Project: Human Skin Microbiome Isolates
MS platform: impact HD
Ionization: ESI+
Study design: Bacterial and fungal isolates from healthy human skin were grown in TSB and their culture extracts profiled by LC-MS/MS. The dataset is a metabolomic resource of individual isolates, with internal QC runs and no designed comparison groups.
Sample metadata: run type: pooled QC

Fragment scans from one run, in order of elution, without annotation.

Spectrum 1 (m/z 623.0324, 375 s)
269.9226 4
289.9301 4
290.9142 5
291.9281 4
329.9499 4
331.9435 11
351.9509 8
353.9462 4
393.9621 20
395.9574 5
413.9696 13
415.9649 13
455.9827 19
457.9786 8
475.9895 22
477.9852 36
478.9866 5
540.0043 100
541.0040 9
558.0142 29
623.0319 84

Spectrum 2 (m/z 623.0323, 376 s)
245.9209 4
269.9225 5
287.9344 4
289.9301 7
290.9143 4
291.9250 4
311.9373 4
329.9477 4
331.9436 12
333.9393 4
351.9511 10
353.9479 5
373.9563 5
393.9632 20
395.9603 4
413.9705 13
415.9654 14
455.9829 20
457.9785 6
475.9904 25
477.9851 35
540.0037 100
541.0077 8
558.0143 33
623.0319 77

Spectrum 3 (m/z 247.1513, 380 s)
83.0278 4
98.0290 9
107.0297 5
120.0512 12
124.0591 100
125.0663 4
148.0619 20
154.0490 14
165.0898 11

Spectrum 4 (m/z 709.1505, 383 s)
198.9530 3
301.0491 2
341.2607 11
342.2720 2
357.0591 2
381.2871 4
537.4887 7
538.4838 3
705.5249 2
706.5124 2
707.1773 4
707.3287 2
707.3666 2
709.1506 100

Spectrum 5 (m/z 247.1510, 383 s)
83.0282 7
120.0535 16
121.0560 4
124.0593 100
125.0607 8
148.0625 38
154.0517 8
165.0925 7

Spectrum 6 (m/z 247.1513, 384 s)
98.0283 5
107.0303 10
120.0534 10
124.0597 100
125.0624 6
148.0631 30
154.0488 7
155.0502 3
165.0921 10
172.0894 3

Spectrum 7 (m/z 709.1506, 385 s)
198.9550 5
299.2431 7
341.2587 13
381.2975 4
537.4818 10
538.4951 7
539.4864 3
707.1673 10
707.3557 3
707.4545 4
707.5013 3
709.1479 100

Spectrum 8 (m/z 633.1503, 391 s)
225.0434 2
284.9969 2
285.9925 1
286.9920 1
299.0496 2
355.0622 2
357.0571 4
372.0924 2
631.4387 2
631.4947 2
633.1504 100

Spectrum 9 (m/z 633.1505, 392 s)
223.0473 2
224.0487 1
225.0288 2
226.0273 1
266.9858 1
281.0369 1
283.0408 1
284.9951 2
285.9970 1
286.9930 1
299.0495 2
300.0507 1
301.0471 2
302.0414 1
355.0627 2
356.0608 2
357.0580 4
358.0601 1
359.0168 1
359.0547 1
361.0175 1
373.0872 1
633.1497 100

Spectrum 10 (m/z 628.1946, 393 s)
73.0116 6
149.0202 7
167.0329 8
207.0134 6
223.0467 56
224.0470 11
225.0262 35
226.0266 6
266.9829 11
281.0360 14
284.9966 46
285.9966 9
286.9933 7
299.0496 54
300.0500 16
301.0466 9
303.0076 6
341.0078 9
355.0608 100
356.0609 40
357.0598 18
358.0564 7
359.0195 24
360.0219 12
361.0163 5
371.0929 20
372.0939 7
429.0871 5

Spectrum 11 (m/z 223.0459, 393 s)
73.0126 4
132.9876 4
149.0195 5
169.0134 4
189.0040 6
190.9812 64
191.9828 9
192.9805 4
196.9536 5
207.0128 91
208.0125 7
208.9935 100
209.9929 17
210.9921 9
214.9672 4

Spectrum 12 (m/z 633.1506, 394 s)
73.0119 1
167.0342 1
223.0464 2
224.0466 1
225.0289 2
226.0272 1
227.0270 1
266.9875 1
281.0374 1
283.0356 1
284.9967 2
285.9979 1
286.9941 2
299.0498 2
300.0512 2
301.0483 2
355.0622 3
356.0611 3
357.0590 5
358.0587 1
359.0187 1
360.0202 1
361.0148 1
373.0886 1
431.0813 1
633.1494 100

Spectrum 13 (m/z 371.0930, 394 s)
73.0122 17
91.0267 8
149.0191 8
151.0004 3
167.0334 8
169.0139 8
225.0270 6
250.9518 4
265.0073 7
266.9837 38
267.9847 13
268.9654 31
269.9641 14
270.9604 4
281.0378 12
282.0345 3
283.0154 11
284.0198 5
284.9973 100
285.9961 20
286.9958 15
287.9833 2
299.0500 36
300.0502 12
301.0473 9
303.0113 11
339.0279 3
368.4171 5

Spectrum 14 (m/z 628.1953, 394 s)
73.0121 9
149.0213 6
167.0332 9
223.0461 55
224.0474 12
225.0265 31
226.0265 7
266.9844 11
281.0379 13
284.9974 45
285.9969 13
286.9960 7
297.0701 7
299.0498 47
300.0505 20
301.0464 7
341.0071 6
355.0605 100
356.0611 39
357.0588 23
358.0566 6
359.0193 27
360.0215 10
361.0185 6
371.0934 15
372.0928 7
373.0810 5
429.0815 9

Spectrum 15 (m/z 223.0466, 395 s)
73.0126 2
132.9872 4
151.0001 9
162.9475 2
164.9601 2
169.0129 9
190.9805 51
191.9822 9
192.9779 4
194.9767 2
196.9537 6
207.0131 65
208.0135 4
208.9933 100
209.9948 11
210.9913 10
211.9884 3
214.9707 3
216.9809 3

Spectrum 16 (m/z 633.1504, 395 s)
73.0122 1
223.0465 3
224.0477 1
225.0275 2
225.0412 1
226.0279 1
227.0226 1
268.9847 1
281.0393 1
284.9957 1
285.9965 1
286.9955 2
299.0502 2
300.0489 1
301.0472 3
355.0603 3
356.0611 3
357.0585 5
358.0584 2
359.0237 1
360.0201 1
361.0173 1
373.0917 1
431.0779 1
633.1505 100

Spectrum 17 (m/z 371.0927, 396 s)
73.0125 27
91.0248 12
132.9854 6
147.0404 4
149.0203 8
151.0179 4
162.8831 4
167.0330 11
168.0340 4
225.0265 6
250.9557 4
266.9850 35
267.9836 14
268.9663 35
269.9639 7
270.9596 9
281.0372 10
282.0363 4
283.0240 10
284.9964 100
285.9987 25
286.9943 12
299.0481 55
300.0468 8
303.0082 10
355.0627 10
368.4146 8
369.4187 4

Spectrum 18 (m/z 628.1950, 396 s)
73.0127 6
149.0207 6
167.0324 10
223.0456 43
224.0467 14
225.0261 31
226.0265 6
266.9853 11
281.0372 12
284.9966 37
285.9968 11
286.9960 5
297.0693 6
299.0493 47
300.0502 14
301.0480 8
303.0090 6
341.0075 5
355.0606 100
356.0612 34
357.0587 20
359.0202 24
360.0192 9
361.0182 5
371.0928 17
372.0929 8
373.0851 6
429.0835 8

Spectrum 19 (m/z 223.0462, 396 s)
132.9870 3
151.0009 6
154.9956 4
162.9478 3
169.0143 7
170.9931 4
190.9810 58
191.9795 8
192.9787 5
194.9759 3
196.9563 7
207.0139 83
208.0158 9
208.9932 100
209.9943 11
210.9902 12
214.9660 3

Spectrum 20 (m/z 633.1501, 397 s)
73.0133 1
91.0257 1
149.0202 1
223.0471 4
224.0468 1
225.0265 3
226.0247 1
227.0191 1
281.0363 1
283.0320 1
284.9982 2
285.9963 1
286.9962 2
299.0502 2
300.0534 2
301.0505 2
302.0485 1
343.0068 1
355.0592 3
356.0589 3
357.0594 5
358.0586 2
359.0244 1
360.0185 1
361.0198 1
373.0894 1
633.1500 100

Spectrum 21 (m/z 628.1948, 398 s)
73.0117 8
91.0258 11
149.0201 7
167.0320 16
184.8682 9
223.0468 63
224.0455 9
225.0266 51
227.0039 10
266.9848 14
281.0359 22
284.9994 54
285.9975 16
286.9943 12
299.0489 66
300.0514 24
301.0501 14
342.9862 7
355.0607 100
356.0612 43
357.0600 26
359.0202 26
360.0188 10
371.0911 10
372.0963 9
373.0708 8
429.0806 10
625.0361 25

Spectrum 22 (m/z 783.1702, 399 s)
95.0562 3
123.0912 2
184.0501 3
224.0469 2
299.2459 2
356.0571 3
357.0549 2
360.0177 2
431.0844 2
523.4698 19
524.4708 12
525.4764 2
781.1899 5
783.1699 100

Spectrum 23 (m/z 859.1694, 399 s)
194.9810 3
239.0768 3
523.4765 3
689.4415 3
859.1715 100

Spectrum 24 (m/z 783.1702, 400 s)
123.0908 1
184.0573 1
194.9769 2
223.0434 2
299.0504 2
355.0601 3
357.0590 2
437.1877 1
523.4702 12
524.4752 4
525.4819 1
593.5524 1
781.1988 2
781.4912 2
783.1700 100

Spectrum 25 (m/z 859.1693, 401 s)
194.9859 2
355.0579 1
357.0613 1
361.0112 1
371.1043 1
417.0309 2
857.1988 2
859.1677 100

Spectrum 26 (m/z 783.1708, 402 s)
107.9381 1
137.1065 1
184.0503 1
194.9833 2
223.0499 1
224.0427 1
226.0335 1
299.0457 1
300.0578 1
301.0501 1
355.0650 2
357.0584 2
361.0162 1
523.4677 5
524.4719 2
781.2032 2
783.1700 100

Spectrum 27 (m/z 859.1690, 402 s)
194.9812 4
299.0523 2
359.0202 2
857.1898 2
859.1685 100

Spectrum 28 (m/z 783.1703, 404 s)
109.0721 2
184.0538 2
184.8650 1
194.9819 3
198.9548 1
299.0507 2
355.0615 3
356.0667 2
357.0544 1
523.4700 9
524.4738 6
525.4678 1
781.1925 6
783.1722 100

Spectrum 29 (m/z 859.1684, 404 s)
284.8037 5
355.0633 7
857.2000 17
859.1703 100

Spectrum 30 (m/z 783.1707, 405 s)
184.0519 11
194.9821 19
218.0693 5
355.0721 6
523.4645 26
524.4727 16
525.4802 11
781.1788 17
781.4959 5
783.1701 100

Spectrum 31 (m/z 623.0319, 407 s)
269.9233 6
287.9339 4
289.9306 6
331.9429 12
351.9515 8
353.9465 4
393.9633 23
413.9698 14
415.9653 15
455.9836 20
457.9784 7
475.9899 23
477.9854 35
540.0037 100
541.0050 8
558.0154 36
623.0313 96

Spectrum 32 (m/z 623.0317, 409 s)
269.9241 5
287.9332 4
289.9304 5
331.9431 13
351.9512 8
353.9473 5
393.9623 19
395.9597 4
413.9704 12
415.9665 13
455.9819 21
457.9788 8
475.9897 22
477.9850 35
478.9825 4
540.0037 100
541.0060 9
558.0145 31
623.0314 88

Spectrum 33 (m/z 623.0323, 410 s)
125.9644 4
269.9235 4
289.9304 6
290.9135 4
291.9246 5
331.9436 12
333.9409 4
351.9503 8
353.9461 4
373.9577 4
393.9632 22
395.9592 4
413.9706 14
415.9654 15
455.9836 19
457.9787 6
475.9899 21
477.9859 35
540.0038 100
541.0049 9
558.0144 31
623.0316 87

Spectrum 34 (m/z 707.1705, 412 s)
73.0130 1
194.9830 1
223.0459 2
224.0455 1
225.0322 1
281.0381 1
284.9973 1
285.9943 1
286.9968 1
299.0508 2
300.0503 1
301.0478 2
343.0068 1
355.0601 4
356.0615 3
357.0587 4
358.0591 1
359.0187 2
360.0171 1
361.0189 2
362.0230 1
371.0929 1
372.0938 1
373.0900 1
429.0818 1
431.0840 1
537.4839 1
707.1703 100

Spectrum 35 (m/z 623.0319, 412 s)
125.9654 4
287.9343 5
289.9303 7
290.9164 5
331.9427 13
351.9505 9
353.9469 6
393.9633 24
411.9755 4
413.9698 15
415.9664 15
455.9818 22
457.9836 6
475.9890 24
477.9848 42
540.0037 100
541.0060 10
558.0139 34
623.0317 92

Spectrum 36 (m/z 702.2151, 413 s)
73.0129 7
149.0210 8
167.0337 12
194.9829 8
223.0461 42
224.0466 10
225.0256 25
266.9841 7
281.0391 13
284.9970 34
285.9977 7
297.0692 7
299.0503 52
300.0503 19
301.0465 8
341.0081 9
355.0607 100
356.0613 41
357.0585 20
358.0589 6
359.0201 52
360.0212 16
361.0199 11
371.0934 21
372.0945 6
373.0845 6
429.0825 22
430.0844 9

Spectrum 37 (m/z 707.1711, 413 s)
73.0121 1
149.0215 1
223.0453 2
224.0466 1
225.0307 1
266.9839 1
281.0372 1
283.0353 1
284.9984 2
285.9961 1
286.9939 1
299.0503 3
300.0496 1
301.0488 2
343.0054 1
355.0612 3
356.0606 3
357.0593 5
358.0597 1
359.0206 2
360.0206 1
361.0184 2
362.0162 1
371.0912 1
372.0937 1
373.0909 1
431.0798 1
707.1705 100

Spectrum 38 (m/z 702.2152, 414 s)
73.0130 6
149.0199 8
167.0328 12
223.0461 41
224.0477 9
225.0259 21
266.9855 7
281.0376 13
284.9964 28
285.9973 7
286.9951 5
297.0692 9
299.0500 44
300.0510 12
301.0483 7
341.0076 13
355.0608 100
356.0613 38
357.0588 19
359.0191 48
360.0200 16
361.0172 10
371.0919 21
372.0930 9
373.0790 6
429.0822 21
430.0842 11
431.0824 7

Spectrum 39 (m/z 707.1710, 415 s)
73.0115 1
167.0340 1
223.0462 3
224.0460 1
225.0281 2
281.0376 1
283.0359 1
284.9965 2
285.9974 1
286.9945 2
299.0508 3
300.0509 2
301.0486 2
302.0503 1
343.0066 1
355.0602 4
356.0606 3
357.0583 5
358.0585 2
359.0191 2
360.0195 2
361.0175 2
362.0173 1
371.0930 1
373.0906 1
430.0828 1
431.0812 1
707.1705 100

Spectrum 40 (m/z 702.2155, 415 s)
73.0123 8
149.0202 8
167.0328 13
223.0465 41
224.0461 9
225.0260 23
266.9854 9
281.0378 14
284.9966 34
285.9965 8
286.9958 5
297.0700 10
299.0497 55
300.0508 16
301.0478 8
341.0086 13
355.0607 100
356.0616 36
357.0587 22
359.0193 52
360.0207 17
361.0175 10
371.0926 23
372.0940 11
373.0834 6
429.0828 23
430.0834 12
445.1151 6

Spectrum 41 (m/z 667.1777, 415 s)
73.0109 10
147.0415 11
149.0208 17
167.0328 21
207.0132 5
221.0669 11
225.0254 31
226.0254 7
239.0791 29
240.0803 8
266.9857 7
283.2493 19
284.9970 24
299.0495 22
300.0497 6
311.2828 16
341.0069 33
342.0091 13
342.9968 7
355.0602 20
356.0635 10
359.0196 100
360.0205 32
361.0187 20
418.9900 8
429.0820 23
430.0840 9
431.0808 5

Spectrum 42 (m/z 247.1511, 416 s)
107.0309 11
120.0554 2
124.0596 100
125.0616 11
148.0626 29
149.0632 3
154.0483 5
165.0907 9
189.0914 3

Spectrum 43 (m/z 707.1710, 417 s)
73.0124 1
149.0205 1
223.0460 3
224.0459 1
225.0262 2
227.0242 1
281.0383 1
284.9958 2
285.9971 1
286.9937 2
299.0500 3
300.0497 2
301.0478 2
341.0079 1
343.0066 1
355.0595 4
356.0612 3
357.0593 5
358.0574 1
359.0183 2
360.0199 2
361.0171 3
371.0929 1
372.0938 1
373.0888 1
430.0833 1
431.0803 1
707.1704 100

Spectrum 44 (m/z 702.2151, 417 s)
73.0120 7
149.0206 10
167.0338 12
223.0460 47
224.0479 12
225.0260 22
266.9853 9
281.0385 12
284.9974 35
285.9968 10
286.9939 7
297.0712 10
299.0490 56
300.0493 16
301.0468 7
341.0079 12
355.0603 100
356.0611 36
357.0585 25
359.0195 49
360.0201 16
361.0175 10
371.0919 22
372.0922 9
373.0757 6
429.0813 20
430.0818 8
431.0824 6

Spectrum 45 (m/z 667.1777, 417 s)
73.0126 13
91.0250 6
147.0409 9
149.0206 15
167.0336 22
221.0669 9
225.0256 24
239.0785 19
240.0806 5
266.9848 5
283.2503 22
284.9961 19
299.0496 15
300.0512 5
311.2847 17
341.0098 21
342.0075 10
343.0006 8
355.0598 24
356.0601 9
359.0200 100
360.0208 35
361.0178 18
362.0168 5
418.9922 5
429.0807 18
430.0804 7
495.4380 7

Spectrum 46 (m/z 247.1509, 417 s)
83.0265 10
107.0317 11
120.0533 10
124.0598 100
125.0620 5
148.0632 27
154.0511 6
165.0912 14
189.0925 3

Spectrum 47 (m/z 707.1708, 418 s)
73.0120 1
149.0187 1
194.9828 4
198.9527 1
223.0454 2
225.0268 2
283.0388 1
284.9991 1
285.9982 1
299.0522 2
300.0452 1
301.0484 2
304.0008 1
355.0595 3
356.0641 4
357.0590 6
358.0609 1
359.0215 1
360.0247 1
361.0220 2
362.0190 1
429.0918 1
430.0785 1
431.0802 2
445.1140 1
537.4854 2
538.4889 1
707.1703 100

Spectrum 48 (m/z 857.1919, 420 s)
194.9841 2
299.0500 4
355.0600 3
356.0651 2
357.0565 1
359.0205 2
429.0805 2
431.0801 1
495.4391 1
855.2106 2
857.1906 100

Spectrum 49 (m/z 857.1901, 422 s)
284.9911 2
355.0689 3
356.0598 2
357.0574 3
358.0616 2
430.0818 1
855.2115 3
857.1891 100

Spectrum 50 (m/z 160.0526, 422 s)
115.0255 13
117.0288 12
130.0388 100
131.0412 11
132.0552 29
133.0570 5
143.0476 18
160.0518 27

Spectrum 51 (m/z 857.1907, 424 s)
284.7999 2
297.0726 2
299.0515 2
355.0604 3
357.0621 4
359.0140 3
429.0988 2
855.2115 9
857.1892 100
